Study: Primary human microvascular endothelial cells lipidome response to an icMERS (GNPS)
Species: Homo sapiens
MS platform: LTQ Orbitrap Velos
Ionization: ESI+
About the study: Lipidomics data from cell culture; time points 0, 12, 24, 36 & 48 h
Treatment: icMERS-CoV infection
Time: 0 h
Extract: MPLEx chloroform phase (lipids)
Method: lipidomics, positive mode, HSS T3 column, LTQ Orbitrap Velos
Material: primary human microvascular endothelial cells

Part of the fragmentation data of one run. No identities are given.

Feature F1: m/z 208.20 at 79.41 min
149.167 100
191.212 100
126.135 19
168.170 15
148.071 14
81.079 12
192.909 10
69.088 8

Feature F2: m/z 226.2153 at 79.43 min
180.223 100
208.227 86
166.214 59
209.231 41
184.936 29
150.151 13
167.219 12
57.971 12
151.107 9
210.161 6
194.242 6
203.925 5
198.214 4
186.124 4
138.110 3
102.125 2
203.053 2

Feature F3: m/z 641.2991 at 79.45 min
624.171 100
267.303 52
340.050 27
622.983 14
524.498 9
581.532 4
613.192 4
570.705 3
567.354 3
370.357 3
510.675 3
507.488 3
467.405 2
556.182 2

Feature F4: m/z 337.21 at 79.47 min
319.251 100
320.261 37
263.302 24
109.084 19
277.176 15
123.157 10
169.084 10
253.124 10
295.327 9
127.144 9
235.196 8
310.109 8
301.316 7
291.214 6
238.209 6
304.213 6
149.095 5
245.148 5
155.195 4
81.020 4
292.265 3
163.106 3

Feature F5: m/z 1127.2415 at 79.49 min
1110.190 100
1109.282 98
1091.599 24
1067.154 20
267.096 17
1014.972 14
1053.891 13
1118.138 13
852.613 12
1092.270 12
984.206 10
1089.316 10
690.038 9
485.427 8
924.920 8
557.718 8
773.329 7
1029.270 7
451.537 7
741.729 7
1110.854 6
405.494 6

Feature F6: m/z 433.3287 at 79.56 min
289.104 100
275.071 91
141.123 77
127.112 73
307.231 29
149.135 24
293.191 23
415.504 8
321.059 7
323.011 6
416.441 6
289.798 3
261.300 3
167.133 3
83.066 3
375.355 2

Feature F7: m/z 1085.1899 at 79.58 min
1068.369 100
1067.504 60
1026.065 8
1066.737 8
812.615 8
1039.287 6
870.968 6
832.506 6
1050.302 5
337.321 5
948.383 5
1011.233 5
773.280 5
359.335 5
783.963 4
1049.090 4
1008.262 4
967.072 4
833.759 4
926.529 4
675.522 4
1065.622 4

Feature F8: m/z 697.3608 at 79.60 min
680.238 100
323.328 99
580.689 26
339.989 23
679.021 17
566.808 9
559.605 6
637.681 6
454.342 6
639.728 6
480.448 4
249.069 4
638.784 4
438.821 3
656.576 3
592.643 3
681.045 3
324.137 3
534.384 3
538.549 2
579.614 2
605.459 2

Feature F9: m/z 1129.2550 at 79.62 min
1111.103 100
1112.313 84
356.364 27
1093.747 20
823.532 19
1052.980 18
554.456 17
1094.388 15
894.638 13
514.609 13
665.015 13
643.619 12
1074.448 11
780.759 11
1042.242 10
859.794 10
1004.875 10
1072.200 9
1089.271 9
830.185 9
940.976 9
997.373 9

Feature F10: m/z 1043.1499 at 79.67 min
1026.278 100
1025.388 34
761.001 9
720.592 5
1011.363 5
867.919 5
963.055 4
1014.940 4
715.880 4
464.544 4
531.607 4
924.783 3
691.100 3
627.408 3
367.321 3
1023.090 3
985.425 3
803.850 3
970.153 3
981.182 2
479.584 2
979.084 2

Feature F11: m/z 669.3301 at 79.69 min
652.175 100
552.759 21
340.115 16
650.501 9
277.289 8
611.583 4
649.304 4
652.947 3
311.378 3
538.800 3
436.176 3
497.247 2

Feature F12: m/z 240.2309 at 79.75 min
181.174 100
194.234 89
222.265 82
182.122 74
223.207 57
169.119 55
152.190 42
206.245 26
166.122 18
164.207 17
198.246 16
208.264 14
183.149 12
204.829 11
195.109 10
136.104 10
168.188 10
179.191 9
197.159 8
177.053 8
112.140 7
198.921 6

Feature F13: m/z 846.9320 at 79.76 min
356.387 100
846.931 45
184.072 25
338.376 6
590.652 3
300.326 2

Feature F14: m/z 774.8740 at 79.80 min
774.876 100
775.161 1
774.575 1
775.228 1
775.095 1
775.293 1
774.511 1
774.636 1
774.445 1
775.359 1

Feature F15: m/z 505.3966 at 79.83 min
496.940 100
487.488 98
488.493 83
478.560 58
447.300 46
407.420 28
470.092 26
393.367 25
463.338 23
243.191 21
377.278 21
150.079 19
341.307 19
263.252 18
309.307 18
138.068 17
291.131 16
415.350 16
406.268 15
283.146 15
402.188 14
305.093 14

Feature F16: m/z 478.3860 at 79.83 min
419.850 100
167.993 35
360.838 33
322.913 26
304.902 23
102.127 12
418.853 8
263.901 8
138.076 7
299.987 7
252.772 6
108.067 6
125.112 6
282.775 6
112.988 6
354.830 5
209.198 5
144.062 5

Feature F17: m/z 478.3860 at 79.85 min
460.359 100
461.277 42
420.110 29
437.386 13
168.143 13
327.757 11
304.159 10
421.334 9
136.078 9
380.459 9
418.186 7
305.226 7
201.183 7
405.031 7
446.179 7
434.398 7
462.309 6
113.094 6
278.350 6
403.370 6
447.450 5
280.858 5

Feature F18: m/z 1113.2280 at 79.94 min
1096.405 100
1095.708 26
1094.949 21
605.635 5
1078.409 4
281.178 3
999.013 3
253.254 3
309.272 3
772.574 3
267.304 3

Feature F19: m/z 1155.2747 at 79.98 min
1138.400 100
1137.431 56
1032.546 20
1119.343 19
1092.205 17
300.297 13
1136.370 12
849.750 11
910.961 11
546.476 10
330.351 9
364.979 8
927.098 8
403.379 8
287.273 7
843.082 6
899.219 6
941.290 6
914.160 6
578.532 5
1068.391 5
1096.312 5

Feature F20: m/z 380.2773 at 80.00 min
362.276 100
363.268 46
307.121 23
319.904 20
322.100 19
321.269 15
323.222 13
352.401 13
193.065 11
210.187 11
268.076 10
266.237 10
236.178 10
344.109 10
270.195 9
278.956 8
124.090 8
337.923 8
282.165 7
169.146 6
256.004 6
261.017 6

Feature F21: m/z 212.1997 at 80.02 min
141.145 100
194.174 83
58.031 55
123.058 52
100.103 48
153.183 47
127.130 20
172.160 18
170.989 14
137.047 13
170.107 13
139.144 13
154.200 13
140.128 10
59.900 5

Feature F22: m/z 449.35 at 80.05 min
291.100 100
290.174 96
141.166 94
142.187 62
308.260 32
85.053 29
289.177 23
309.224 21
143.101 17
100.137 16
432.281 8
431.234 7
393.278 6
168.142 5
281.280 5
307.326 4
151.112 3
392.242 3
347.292 3
83.101 3
370.199 3
389.441 2

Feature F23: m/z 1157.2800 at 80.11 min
1157.287 100
1139.474 25
1140.388 17
923.984 8
591.599 7
996.042 7
409.497 6
1122.470 5
663.500 5
595.848 5
265.244 4
1121.418 4
1034.788 4
915.273 4
1141.530 3
1015.893 3
914.192 3
866.953 2
1114.250 2
1083.307 2
983.611 2
464.944 2

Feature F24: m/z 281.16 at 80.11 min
151.028 100
150.026 97
149.022 58
241.987 24
140.127 18
132.985 16
182.209 15
98.978 14
166.093 14
178.162 14
140.054 13
191.015 13

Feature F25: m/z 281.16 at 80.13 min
207.066 100
206.111 47
205.161 20
151.104 18
263.243 15
150.115 13
149.112 5
245.308 5
246.302 4
180.962 2

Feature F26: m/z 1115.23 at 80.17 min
1098.397 100
1097.361 32
1083.435 13
1064.541 10
991.126 6
610.647 6
809.835 5
1073.613 5
305.287 5
1105.851 4
558.712 4
611.382 4
1056.607 4
393.348 4
1072.882 4
906.970 3
972.376 3
613.081 3
609.327 3
569.491 3
1069.793 3
322.655 3

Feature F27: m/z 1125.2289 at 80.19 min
1108.308 100
1107.426 41
1090.318 27
950.249 8
1065.390 5
1106.440 5
310.270 5
309.209 5
1089.374 5
617.283 5
1094.246 4
1040.030 4
770.940 4
1047.165 3
1093.103 3
911.950 3
515.708 3
819.090 3
838.153 3
239.198 3
1109.157 3
393.253 3

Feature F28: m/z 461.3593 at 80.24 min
289.122 100
141.100 97
303.083 87
155.166 58
307.148 44
99.086 42
85.101 39
321.173 29
149.015 10
83.098 9
444.345 5
443.480 4
167.078 4
287.734 2
401.449 2

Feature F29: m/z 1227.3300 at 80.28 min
1210.410 100
1211.042 6
1209.466 6
1192.440 4
1174.547 3

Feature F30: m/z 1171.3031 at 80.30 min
1153.203 100
919.889 69
975.987 44
765.439 36
1154.325 35
1016.126 35
581.664 32
606.921 30
1107.194 28
977.195 27
1109.988 20
1036.052 20
937.124 15
424.033 15
1112.911 15
372.328 13
836.767 7

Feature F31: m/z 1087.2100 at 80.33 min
1070.167 100
1068.862 17
712.852 10
1055.181 9
914.938 8
493.591 8
707.661 8
323.228 7
671.609 7
912.174 6
967.947 6
1026.968 6
610.914 6
1047.429 6
356.433 6
827.771 5
933.107 5
601.367 4
854.831 3
901.102 3
886.946 3
1043.531 3

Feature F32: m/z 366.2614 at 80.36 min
309.053 100
348.328 77
322.349 70
340.074 31
306.242 24
311.209 22
228.285 10
171.203 9
340.891 9
215.228 9
321.337 8
135.027 8
323.680 8
207.263 6
221.199 6
324.380 6
338.836 5
132.980 5
320.294 5
177.206 5
297.340 5
283.333 5

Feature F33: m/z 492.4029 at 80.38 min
474.467 100
447.424 39
475.528 31
434.342 22
270.253 13
432.206 12
483.219 12
476.807 12
483.950 12
349.038 10
259.300 9
418.983 8
404.383 6
379.296 6
445.848 5
224.203 5
316.887 5
458.281 4
390.270 4
441.487 4
353.408 4
393.293 3

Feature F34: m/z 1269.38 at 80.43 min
1252.385 100
1251.393 24
1234.300 12
1216.228 6
1136.188 5
919.099 4
800.843 4
1194.672 3
595.584 3
390.415 2
1253.271 2
1193.447 2
931.083 2

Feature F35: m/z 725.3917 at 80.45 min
608.748 100
707.438 34
708.405 30
365.333 22
333.393 22
364.305 21
666.521 15
667.556 10
362.314 9
595.132 8
361.249 7
340.116 7
627.644 5
584.395 4
457.690 4
591.083 4
352.381 4
639.539 4
468.536 3
580.708 3
640.516 3
682.884 3

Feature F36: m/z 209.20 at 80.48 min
149.077 100
191.035 74
167.111 45
166.126 3

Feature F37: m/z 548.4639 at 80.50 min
531.478 100
530.635 89
490.457 86
225.188 29
489.329 28
513.456 24
306.095 22
264.180 20
491.388 20
313.287 19
388.277 18
475.407 17
340.414 16
510.261 15
462.466 14
265.238 14
389.350 13
379.207 13
282.299 12
325.331 11
385.193 11
457.270 11

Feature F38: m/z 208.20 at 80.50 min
182.189 100

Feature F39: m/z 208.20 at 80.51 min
180.167 100
167.052 83
149.111 50
191.239 22
152.103 19
166.095 10
173.179 8
59.090 5

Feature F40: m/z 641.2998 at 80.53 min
624.406 100
267.259 55
623.595 37
340.091 24
524.798 5
606.827 4
603.631 4
227.136 3
581.396 3
510.708 3
487.571 3
453.351 3
614.701 3
394.361 3
459.555 3
609.692 3
415.845 2
343.214 2
582.349 2
621.379 2
538.590 2

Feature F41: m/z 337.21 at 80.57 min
319.338 100
320.240 99
263.326 56
329.073 37
277.142 34
310.143 33
279.219 27
211.015 27
291.230 23
224.070 20
191.230 16
280.208 16
245.302 12
169.207 11
139.950 11
81.061 9
166.022 8
265.931 7
109.019 7
301.201 6
154.135 6
267.118 5

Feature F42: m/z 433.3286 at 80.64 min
141.098 100
289.191 100
275.144 87
127.114 82
293.146 46
149.114 30
307.240 29
99.126 17
415.208 10
320.949 10
323.139 7
416.279 5
293.955 4
154.143 2

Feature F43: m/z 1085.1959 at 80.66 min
1068.222 100
1067.265 55
646.202 6
336.168 5
941.986 5
533.426 5
1009.598 4
563.495 4
929.934 4
830.841 4
329.110 3
1039.285 3
1060.408 3
1026.972 2
847.832 2
1030.953 2

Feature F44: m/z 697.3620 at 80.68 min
323.324 100
680.465 74
679.654 37
580.692 32
678.857 24
339.975 22
305.340 13
566.763 8
639.523 8
552.760 7
688.840 6
637.567 5
638.460 5
311.334 4
624.908 4
321.843 4
635.477 3
374.419 3
537.527 3
467.341 3
651.150 3
453.302 3

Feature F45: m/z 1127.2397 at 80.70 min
1110.276 100
1109.354 56
1066.758 11
1092.513 9
1053.318 9
842.663 7
1083.324 7
775.026 6
514.446 6
998.949 6
997.813 6
897.746 6
321.372 5
871.727 4
990.284 4
801.203 4
803.879 4
917.065 4
412.382 4
759.630 3
772.965 3
958.813 3

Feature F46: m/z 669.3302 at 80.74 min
652.138 100
295.288 65
339.961 25
552.732 25
277.246 13
650.730 11
283.314 7
652.809 4
538.729 4
436.289 3
606.815 2
611.373 2
621.951 2
137.175 2

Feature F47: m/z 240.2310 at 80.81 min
181.220 100
194.234 76
182.100 56
222.280 52
223.244 52
168.153 22
179.112 20
206.222 18
163.158 18
170.191 11
140.141 10
196.202 8
155.039 6
128.128 6
200.104 5
147.178 5
133.029 5
198.192 5
59.949 4
210.137 4
233.170 4
70.951 4

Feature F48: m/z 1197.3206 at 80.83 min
1180.446 100
1179.586 78
1137.158 43
1155.509 36
1083.314 30
982.133 28
607.306 27
940.547 26
491.557 25
1068.224 19
566.798 19
884.863 19
1026.782 18
787.031 15
785.629 14
1146.369 14
910.391 13
1112.751 12
322.380 12
945.923 10
1104.974 10
1096.044 10

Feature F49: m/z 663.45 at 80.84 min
551.326 100
495.263 65
607.388 53
663.451 11
439.201 4

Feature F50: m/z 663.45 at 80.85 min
607.396 100
551.300 14
646.855 8

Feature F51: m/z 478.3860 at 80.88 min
419.850 100
167.993 34
360.837 34
304.903 25
322.913 19
102.127 14
413.438 9
367.082 7
362.310 7
388.667 5

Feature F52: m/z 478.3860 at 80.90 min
461.377 100
460.262 98
420.323 42
418.492 37
462.430 36
419.300 28
168.078 26
436.817 26
355.252 18
402.269 17
446.257 17
421.253 14
451.550 13
447.384 12
443.380 12
240.258 12
435.141 12
282.260 11
121.100 11
197.146 10
404.029 10
335.268 10

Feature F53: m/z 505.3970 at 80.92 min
487.373 100
497.021 36
488.282 36
179.187 29
413.160 18
448.195 16
305.202 14
132.085 13
462.439 13
489.202 13
193.206 12
147.002 11
181.192 11
111.127 11
446.247 11
205.217 10
331.153 10
471.301 9
306.361 8
284.346 8
406.277 8
321.100 8

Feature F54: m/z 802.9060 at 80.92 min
802.907 100
184.073 1

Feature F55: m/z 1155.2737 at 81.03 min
1137.491 100
1138.521 63
971.518 27
1095.223 25
1128.406 24
1049.659 17
1107.364 17
826.072 17
727.952 16
1109.202 15
506.769 14
1096.239 14
1102.285 11
1093.508 10
583.532 10
613.679 9
929.093 6

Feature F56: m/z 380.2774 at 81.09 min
362.421 100
363.352 59
268.293 33
335.088 18
295.059 17
279.309 16
344.126 16
174.180 15
219.033 14
361.747 13
337.252 12
345.042 12
288.336 11
348.196 11
253.314 11
282.347 10
277.244 10
204.995 10
321.276 10
364.165 10
180.777 10
232.041 8

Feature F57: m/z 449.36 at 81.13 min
141.145 100
291.259 96
290.198 79
142.143 66
309.258 40
289.263 32
308.316 31
86.088 23
431.487 13
149.104 9
307.384 9
393.269 8
440.753 6
391.277 6
432.383 6
413.424 4
389.244 4
167.074 4
150.089 4
115.066 3
414.332 3
235.251 3

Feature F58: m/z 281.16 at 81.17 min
150.026 100
151.027 88
149.023 84
241.986 22
264.242 16
222.053 15
239.099 14
274.213 14
146.021 14
129.095 13

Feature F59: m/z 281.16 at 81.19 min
207.050 100
206.080 49
205.110 23
151.100 13
150.086 12
263.204 12
149.095 11
264.302 8
245.290 4
193.153 3
220.935 3

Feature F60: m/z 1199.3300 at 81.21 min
1182.540 100
1181.570 38
1176.626 25
854.987 23
781.603 15
1164.503 15
1140.707 13
1009.457 13
650.909 12
728.644 12
856.639 12
1179.221 10
1084.386 10
351.732 9
1154.449 7
1110.888 7
715.858 7
661.391 7
1159.256 6
488.740 6
742.923 6
1114.648 4

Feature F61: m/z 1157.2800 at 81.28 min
1140.307 100
1128.496 63
1139.338 63
1030.948 46
1100.020 38
574.603 30
1060.334 26
295.289 24
860.142 23
809.827 21
1079.539 21
707.601 19
463.409 18
878.897 16
548.543 15
627.392 15
1113.079 13
1068.288 12
891.882 11
980.309 10
1118.346 7
837.368 5

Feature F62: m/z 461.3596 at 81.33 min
289.142 100
141.093 93
303.141 79
155.096 58
99.080 45
307.191 45
85.102 42
321.174 32
302.086 9
149.083 9
113.079 7
167.016 5
288.037 5
97.070 5
443.282 4
403.242 3
444.176 2

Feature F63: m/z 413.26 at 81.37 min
301.126 100
313.268 15
395.367 15
269.280 11
302.186 10
352.900 10
356.651 7
171.070 6
396.372 6
299.179 5
355.215 5
397.180 4
